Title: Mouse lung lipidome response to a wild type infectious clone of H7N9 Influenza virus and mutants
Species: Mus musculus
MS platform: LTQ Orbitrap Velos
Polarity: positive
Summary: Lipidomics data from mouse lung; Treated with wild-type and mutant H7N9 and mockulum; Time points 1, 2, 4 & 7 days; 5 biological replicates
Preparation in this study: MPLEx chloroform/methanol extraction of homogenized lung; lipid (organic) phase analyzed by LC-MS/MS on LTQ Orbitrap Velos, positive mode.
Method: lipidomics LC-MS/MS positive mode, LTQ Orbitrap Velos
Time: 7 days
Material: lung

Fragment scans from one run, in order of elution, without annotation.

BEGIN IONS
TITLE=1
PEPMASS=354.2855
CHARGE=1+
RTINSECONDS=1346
103.0650 100
175.0352 74
266.9753 4
294.2077 3
309.2617 6
319.3109 3
336.2725 15
337.2278 45
END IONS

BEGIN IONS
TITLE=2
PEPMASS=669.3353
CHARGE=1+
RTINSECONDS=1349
181.0260 18
189.0313 4
227.0470 3
245.0937 7
283.1095 12
313.1202 31
339.1721 3
353.1880 2
369.1831 100
383.1986 3
501.1441 4
557.2065 53
613.2692 86
669.3317 37
END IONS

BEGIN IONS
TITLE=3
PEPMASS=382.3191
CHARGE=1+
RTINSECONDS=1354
103.0590 100
138.1235 2
144.0452 3
175.0491 56
244.1930 2
280.1094 2
283.1932 3
284.1251 3
301.2744 2
305.2242 3
309.2155 2
319.3840 3
322.2233 5
323.1638 6
337.1992 51
338.2129 5
340.0059 2
341.0828 3
346.3278 7
347.2942 3
364.2817 43
365.3934 21
END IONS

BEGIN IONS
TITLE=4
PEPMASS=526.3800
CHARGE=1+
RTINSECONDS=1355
184.0036 19
185.0052 8
185.9873 4
506.3802 3
507.4122 19
508.3552 100
509.1409 6
END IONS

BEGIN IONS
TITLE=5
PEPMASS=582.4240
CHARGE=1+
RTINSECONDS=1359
184.1140 2
371.0714 6
439.4355 2
441.4814 4
501.4408 4
519.5505 17
523.2983 4
524.4012 100
525.3079 21
526.2116 93
527.2321 12
537.5146 12
552.5833 2
563.5196 3
564.5059 21
565.3614 4
566.8005 3
END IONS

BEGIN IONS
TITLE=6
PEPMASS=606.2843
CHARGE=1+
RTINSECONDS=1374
249.8941 4
265.2671 8
266.2367 3
267.3254 3
268.0125 3
294.0454 5
321.9774 47
324.0487 3
364.3148 4
452.3771 2
465.2719 2
516.2679 15
529.2798 4
532.1554 5
545.4147 3
546.3899 15
547.4058 3
548.4384 6
587.3860 2
588.3442 100
589.3549 3
END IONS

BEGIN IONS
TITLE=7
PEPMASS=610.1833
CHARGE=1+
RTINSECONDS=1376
104.1071 4
149.0450 18
167.0551 4
184.0733 25
185.0772 5
221.0844 34
225.0425 3
239.0949 12
266.9984 5
281.0515 17
285.0098 36
299.0618 22
344.9767 6
355.0700 100
400.9846 13
415.0373 10
418.9960 8
END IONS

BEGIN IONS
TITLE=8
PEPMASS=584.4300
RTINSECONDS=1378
184.0343 14
257.0982 12
263.1621 9
311.1825 8
353.2693 8
355.6808 10
363.2558 11
371.2460 22
385.3117 12
396.3426 8
403.3215 7
421.4052 8
431.3267 11
443.4235 17
461.2668 9
479.3287 14
485.5154 9
487.3463 8
502.5054 8
503.5456 9
509.2610 10
521.4526 53
522.3716 8
524.2972 17
525.3505 16
526.4857 64
527.4341 22
528.3992 19
539.3103 52
547.8976 7
549.4511 10
550.5579 7
554.4059 10
564.6190 11
566.3823 90
567.5261 100
END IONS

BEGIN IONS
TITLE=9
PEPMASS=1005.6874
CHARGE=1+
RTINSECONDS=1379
307.1652 20
364.3958 18
396.4461 24
403.2169 19
482.3549 60
503.2936 31
524.3965 48
546.4741 20
563.4470 19
568.2844 27
658.4542 23
661.5907 22
669.7691 16
671.4994 43
678.2743 18
699.4401 16
722.2731 43
740.4652 17
787.7344 43
833.7200 22
847.7572 23
857.6099 17
902.8367 32
906.8798 39
911.8773 20
919.6515 44
924.5757 21
937.3986 18
944.5022 43
945.8146 21
946.7124 47
960.8239 18
969.4326 21
975.4811 17
987.6935 100
988.7574 17
END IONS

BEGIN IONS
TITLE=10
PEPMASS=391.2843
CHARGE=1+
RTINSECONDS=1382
113.0354 34
148.9450 100
166.9285 25
195.0474 7
251.0883 2
260.9774 27
279.1088 99
333.2173 2
346.2281 2
355.3905 2
373.3007 7
END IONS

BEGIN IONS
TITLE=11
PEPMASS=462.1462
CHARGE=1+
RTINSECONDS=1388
123.1144 2
341.3228 7
342.3412 4
381.3148 4
399.3091 10
402.2922 3
417.3251 7
443.3108 16
444.5321 32
445.1599 100
END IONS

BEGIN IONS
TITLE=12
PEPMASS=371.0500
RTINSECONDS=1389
106.0865 2
116.9682 15
159.0150 3
192.8974 2
195.0361 100
268.9501 8
310.9974 10
329.0079 11
353.0440 4
371.0551 6
END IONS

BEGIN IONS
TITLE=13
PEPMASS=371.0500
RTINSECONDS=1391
106.0375 4
128.9940 14
147.0101 10
161.0154 2
195.0371 23
203.0434 3
241.1110 12
259.1056 39
269.0814 3
294.9896 11
309.2551 8
310.2745 5
311.1376 20
313.1245 2
325.3408 4
326.3791 4
328.9906 100
352.3251 8
353.1490 23
354.1966 5
355.0540 37
355.7181 2
END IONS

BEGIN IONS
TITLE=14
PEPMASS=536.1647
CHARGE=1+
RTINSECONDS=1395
104.1072 10
147.0657 6
149.0450 69
167.0556 14
184.0735 11
221.0846 12
223.0639 7
225.0430 10
239.0952 6
281.0515 77
283.0308 3
299.0622 100
324.9860 2
326.9659 9
341.0182 9
344.9767 35
355.0713 3
359.0289 13
415.0373 14
END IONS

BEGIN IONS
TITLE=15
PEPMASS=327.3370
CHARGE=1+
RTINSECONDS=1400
175.0025 8
227.1165 2
250.9086 100
251.8725 3
253.2383 6
267.1950 11
281.3246 3
282.2482 6
285.3092 3
295.1632 4
309.1767 17
310.2194 5
END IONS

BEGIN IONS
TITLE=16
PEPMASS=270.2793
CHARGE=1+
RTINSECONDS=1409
99.0928 4
111.1288 2
123.0998 7
124.1363 2
139.1470 2
150.1614 2
152.1515 3
156.1544 4
158.1437 32
164.1824 3
165.1224 4
175.1701 2
192.1141 4
195.0815 4
196.9911 4
210.1279 6
211.0982 7
212.2213 3
214.1534 3
217.1150 3
224.1444 4
228.1968 11
235.1963 8
237.2715 4
240.0329 5
242.2378 5
252.1689 100
253.2384 66
261.1748 13
END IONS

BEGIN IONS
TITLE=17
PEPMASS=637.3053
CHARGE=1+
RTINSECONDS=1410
184.0733 5
337.0240 8
393.0867 17
469.1172 5
525.1797 43
581.2427 100
637.3052 11
END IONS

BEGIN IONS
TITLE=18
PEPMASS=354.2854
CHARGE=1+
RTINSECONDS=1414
103.0587 100
175.0031 66
266.9127 17
309.2366 4
336.2084 11
337.2139 42
END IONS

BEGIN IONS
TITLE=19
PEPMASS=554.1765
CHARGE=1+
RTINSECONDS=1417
279.0969 4
295.2253 5
309.2454 4
325.3751 4
327.2144 9
353.2773 4
359.1013 8
371.0924 26
413.3951 4
419.2838 5
421.4852 4
424.4622 6
427.4528 5
444.4551 4
449.1370 6
451.5078 4
455.4130 4
463.4684 8
466.2343 5
473.3249 11
476.5787 6
477.2490 4
491.3577 46
492.3632 4
493.3869 11
494.2630 11
496.4019 9
507.0457 6
508.2532 28
509.3804 100
511.3326 4
518.6970 6
519.3290 10
535.5276 42
536.4185 53
537.4631 91
END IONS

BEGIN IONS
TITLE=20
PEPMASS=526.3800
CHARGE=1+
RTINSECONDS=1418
184.0339 13
185.0533 6
186.0207 4
341.4084 2
463.4171 4
465.2582 18
481.4361 3
506.4562 4
508.4162 100
509.4660 4
END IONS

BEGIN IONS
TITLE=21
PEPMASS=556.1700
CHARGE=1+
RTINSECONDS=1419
184.1091 9
223.1029 15
283.2702 8
292.2480 7
293.2142 8
311.3315 19
357.6840 7
371.1095 17
372.4012 8
373.0340 48
381.3299 15
383.2610 8
426.2834 7
433.2937 10
439.2708 7
451.3570 11
453.4058 8
468.3774 6
469.5465 7
474.7686 10
475.4596 29
482.5515 13
492.5055 10
493.4160 79
495.2696 10
496.3531 13
498.3828 20
510.5423 44
511.4035 47
520.4199 21
521.3314 19
537.4714 35
538.4454 100
539.4698 76
540.3604 7
547.4780 7
END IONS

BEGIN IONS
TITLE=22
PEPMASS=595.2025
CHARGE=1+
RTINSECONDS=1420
265.1680 8
339.2560 17
339.9281 8
351.2980 8
371.0490 7
373.1573 23
411.1545 8
435.2928 12
447.1135 9
454.3888 23
488.2119 10
493.3155 8
494.3720 10
497.5699 9
501.3598 8
510.3228 8
519.3248 9
531.9655 12
532.6211 17
534.4541 12
535.4487 47
536.4136 8
537.4056 32
539.2734 8
548.0901 8
549.5073 16
550.5873 22
551.2187 8
552.4456 9
558.7559 9
559.4672 14
563.0674 16
564.0754 7
577.3362 100
578.4445 14
579.1524 36
END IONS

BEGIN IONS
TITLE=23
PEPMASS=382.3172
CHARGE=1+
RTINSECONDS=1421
103.0457 100
175.0687 49
221.9396 2
288.8092 2
301.1789 2
308.2119 3
319.2333 3
322.2202 12
336.2649 5
337.2789 33
340.2231 3
341.2660 7
347.3454 3
352.3184 3
364.3561 36
365.2842 18
374.3402 3
END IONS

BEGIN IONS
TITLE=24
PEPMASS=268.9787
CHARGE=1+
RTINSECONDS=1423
92.9174 1
96.8810 2
104.9917 2
109.1019 2
121.0200 2
140.8775 1
146.0759 2
172.9266 2
177.2164 2
251.2005 6
252.9646 4
268.9806 100
END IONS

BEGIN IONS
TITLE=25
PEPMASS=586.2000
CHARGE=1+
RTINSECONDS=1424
223.0700 3
225.0409 5
299.0598 2
357.1165 5
358.0505 3
359.0540 7
371.0821 11
372.0965 16
373.0987 90
374.0977 55
375.0762 100
376.0019 3
523.1018 32
540.4534 2
541.2917 3
END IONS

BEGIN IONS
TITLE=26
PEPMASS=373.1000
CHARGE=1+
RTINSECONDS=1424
149.0447 5
266.9995 4
268.9963 17
270.9750 5
281.0526 2
283.0487 7
283.2633 5
285.0100 29
286.0101 18
287.0069 100
299.0649 2
301.0589 10
357.0674 17
END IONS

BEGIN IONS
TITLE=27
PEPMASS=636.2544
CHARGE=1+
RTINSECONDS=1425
184.0540 6
223.0608 4
279.3316 3
291.2703 3
305.2927 7
306.2236 3
334.0679 2
353.2114 6
355.1714 3
371.0847 100
372.1190 4
379.2981 7
394.0247 3
447.3243 3
449.5477 2
505.3478 3
506.4380 6
518.4972 5
519.2307 15
524.4590 14
537.3619 3
541.1082 3
546.8975 6
561.5077 7
562.4736 4
573.2054 6
575.6952 3
576.4365 5
578.2612 6
579.3279 4
591.4927 34
592.8260 4
600.4064 3
617.6196 16
618.4688 33
619.3692 7
END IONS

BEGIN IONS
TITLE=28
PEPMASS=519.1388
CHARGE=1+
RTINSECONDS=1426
93.0556 2
100.1118 3
104.1067 2
115.1416 3
128.9684 2
132.1520 2
147.0655 4
149.0450 68
167.0552 16
176.8293 2
204.8806 2
220.2084 2
221.0852 13
223.0634 9
225.0414 9
239.0953 6
281.0512 82
299.0620 100
318.2814 2
326.9663 10
341.0165 8
344.9763 35
355.0753 2
359.0287 13
388.1849 2
404.2507 2
415.0366 22
421.9334 2
434.2584 2
459.2486 5
460.2574 3
END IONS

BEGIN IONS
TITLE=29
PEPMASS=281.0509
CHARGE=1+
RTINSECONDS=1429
123.1663 4
139.1204 2
151.1177 2
153.1479 2
199.1918 6
205.1848 4
207.0557 3
221.1392 9
223.1660 7
235.2331 10
237.1815 2
239.1703 2
245.3010 18
253.1120 10
263.2055 100
264.2845 14
264.9696 2
277.0930 2
END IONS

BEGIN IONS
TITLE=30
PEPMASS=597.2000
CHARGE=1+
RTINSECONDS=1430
175.1057 15
269.1900 9
286.2550 8
331.3352 8
339.4166 11
341.3418 29
353.3697 12
367.2993 44
371.1649 31
372.1103 13
375.0994 8
405.3514 11
411.2924 12
423.4337 20
438.4851 8
455.5551 15
491.3096 9
492.1629 21
503.2355 11
509.4755 9
516.5694 8
520.1675 8
521.0159 14
523.2087 18
533.6103 24
534.5637 16
537.5485 30
541.2434 44
551.6663 11
552.5395 16
562.4460 10
565.8904 11
578.5010 16
579.4767 100
581.0797 40
589.0001 9
END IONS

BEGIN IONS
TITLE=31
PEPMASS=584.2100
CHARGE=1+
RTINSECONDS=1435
222.9771 3
357.0529 4
371.0698 35
372.0796 27
373.0488 100
521.1015 19
END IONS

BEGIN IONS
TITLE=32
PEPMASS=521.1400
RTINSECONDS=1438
281.0244 25
282.0102 11
283.0529 31
299.0685 2
301.1460 2
417.1500 2
475.5148 3
502.4995 5
503.4026 13
505.0875 100
505.8936 2
END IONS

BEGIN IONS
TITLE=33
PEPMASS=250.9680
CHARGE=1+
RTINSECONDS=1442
99.0394 3
113.1199 2
114.9802 3
117.0255 12
121.1313 6
123.0691 15
135.1508 4
137.1284 5
149.1019 7
157.0516 3
159.0881 6
167.1149 5
175.0923 26
177.0448 4
181.1347 3
189.1222 5
191.1342 28
195.0754 8
205.1902 23
206.9800 12
209.0997 18
210.0867 5
215.1885 21
219.1994 4
223.1495 15
223.9380 3
233.1233 100
234.1469 6
END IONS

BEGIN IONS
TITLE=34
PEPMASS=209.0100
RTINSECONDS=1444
112.9966 4
123.0755 2
136.8584 4
149.1004 3
151.1120 10
153.1363 2
163.1458 8
165.0611 3
167.1137 13
181.1970 3
191.0732 45
192.9394 100
193.9584 5
END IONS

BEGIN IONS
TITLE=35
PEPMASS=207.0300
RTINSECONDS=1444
125.0712 45
164.9299 3
178.9642 2
189.1638 2
192.9789 4
196.9758 5
207.0326 100
END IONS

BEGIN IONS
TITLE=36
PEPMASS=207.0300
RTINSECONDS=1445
57.0512 3
113.1491 5
121.1633 5
122.1556 3
125.0993 31
133.8726 8
137.1110 7
138.0804 7
146.9480 34
148.9283 18
150.1889 4
151.1685 47
164.0727 9
165.1395 37
166.1092 31
171.1340 9
179.0391 14
181.0331 7
190.1131 9
191.1600 5
193.0049 100
197.1996 19
202.0057 3
203.9760 33
205.0723 4
END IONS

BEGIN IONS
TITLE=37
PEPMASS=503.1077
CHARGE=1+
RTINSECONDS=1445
147.0657 7
149.0450 100
167.0555 20
221.0845 18
239.0950 8
281.0515 50
283.0308 3
299.0621 65
324.9873 2
326.9662 13
341.0184 8
344.9766 46
359.0290 12
399.0053 2
415.0370 9
END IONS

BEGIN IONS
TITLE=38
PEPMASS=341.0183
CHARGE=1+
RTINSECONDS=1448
95.1228 16
109.0966 11
110.0733 9
123.0590 8
136.0020 6
137.1322 10
151.1387 8
158.0266 5
165.1372 16
171.0605 6
192.2304 9
209.2325 9
217.1972 7
247.1530 6
249.2416 8
253.2205 12
263.2154 5
265.2004 7
266.2796 16
267.1834 33
268.2164 7
271.2079 6
275.3283 8
281.2591 88
282.1882 14
283.0785 20
295.2892 21
296.1649 19
297.2496 7
299.2390 32
305.2404 20
322.3330 24
323.2186 100
324.0839 16
324.9151 68
325.9803 59
END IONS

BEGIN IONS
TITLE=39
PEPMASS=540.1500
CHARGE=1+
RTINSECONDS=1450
177.1596 3
183.9801 13
214.0850 4
282.9948 6
284.2980 6
285.0526 4
293.1421 2
297.2107 10
300.2150 4
327.2849 3
328.3280 3
355.2587 2
399.3931 5
435.4601 3
436.4335 3
437.3774 3
441.3746 3
443.4333 2
455.1892 6
459.4644 7
477.3643 20
479.2992 3
480.2856 10
481.4441 5
482.3153 26
483.2351 3
493.7227 7
494.4246 12
495.4433 32
498.0851 4
505.1995 8
507.1903 25
521.4562 23
522.4223 54
523.2131 100
531.7946 5
END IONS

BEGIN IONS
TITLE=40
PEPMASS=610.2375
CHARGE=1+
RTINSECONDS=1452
147.0652 2
149.0448 16
167.0552 4
184.0736 3
221.0842 29
239.0948 14
266.9991 5
281.0513 14
285.0097 31
299.0619 18
344.9760 5
355.0699 100
400.9849 12
415.0372 9
418.9957 6
END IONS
